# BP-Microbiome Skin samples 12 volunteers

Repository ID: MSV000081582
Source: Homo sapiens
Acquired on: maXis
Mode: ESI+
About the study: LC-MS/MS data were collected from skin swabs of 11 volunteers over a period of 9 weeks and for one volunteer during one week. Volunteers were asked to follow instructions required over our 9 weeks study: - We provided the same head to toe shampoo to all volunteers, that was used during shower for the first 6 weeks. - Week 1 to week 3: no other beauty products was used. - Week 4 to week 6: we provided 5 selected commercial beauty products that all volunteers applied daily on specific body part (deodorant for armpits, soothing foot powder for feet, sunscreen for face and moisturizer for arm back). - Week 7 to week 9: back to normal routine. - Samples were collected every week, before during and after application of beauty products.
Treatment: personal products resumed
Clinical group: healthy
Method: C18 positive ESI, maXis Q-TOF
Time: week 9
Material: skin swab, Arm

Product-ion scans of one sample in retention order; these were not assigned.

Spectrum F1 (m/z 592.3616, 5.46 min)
95.085:45 100.084:55 160.047:58 183.099:70 189.114:100 199.097:50 205.046:49 227.130:48 277.205:52 313.190:44 331.188:54 411.324:43 457.285:42 470.924:53 502.337:42 519.401:45 523.332:42 545.319:58

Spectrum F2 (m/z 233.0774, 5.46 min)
130.997:35 149.933:55 151.070:45 176.098:39 217.100:48 233.079:100

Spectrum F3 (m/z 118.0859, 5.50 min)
116.964:15 118.085:100

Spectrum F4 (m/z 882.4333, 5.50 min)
137.056:67 163.102:65 167.110:61 194.167:66 217.112:61 273.192:58 345.145:58 373.034:60 431.251:55 518.242:62 543.241:57 608.730:60 609.107:57 733.274:60 768.417:81 777.348:64 865.400:100 866.748:56

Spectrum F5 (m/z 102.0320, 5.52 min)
79.016:28 88.023:68 90.525:49 99.529:100

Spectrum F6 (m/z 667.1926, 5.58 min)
135.120:31 139.112:29 149.064:33 152.078:43 273.182:30 310.170:29 350.220:34 351.202:35 353.081:100 354.082:61 354.163:35 370.980:41 389.276:37 400.133:31 479.297:33 508.276:30 631.426:35 665.395:37

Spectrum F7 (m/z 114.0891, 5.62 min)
95.011:36 104.004:40 114.088:100

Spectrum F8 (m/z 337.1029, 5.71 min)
146.052:11 165.126:26 205.072:27 222.075:33 235.073:32 236.174:28 258.069:7 282.246:42 301.023:22 301.223:32 307.079:25 318.321:27 319.279:21 321.150:14 335.228:47 335.256:47 337.101:100

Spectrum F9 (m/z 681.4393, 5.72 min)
133.096:69 133.117:67 140.070:74 143.105:81 163.114:82 223.119:75 237.058:67 249.020:85 278.202:86 303.197:75 367.153:67 369.192:100 418.316:75 553.342:75 645.469:77 650.737:92 665.351:86 679.451:70

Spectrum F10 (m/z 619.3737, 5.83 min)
147.082:85 166.055:80 167.107:77 181.125:76 183.040:89 185.095:71 205.120:83 223.193:73 240.912:85 270.180:73 285.098:74 333.217:73 359.227:77 409.230:91 430.788:71 494.304:100 585.395:82 617.278:85

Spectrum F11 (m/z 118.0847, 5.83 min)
117.052:14 118.036:20 118.086:100 118.277:6

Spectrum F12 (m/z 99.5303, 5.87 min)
83.433:14 99.532:100
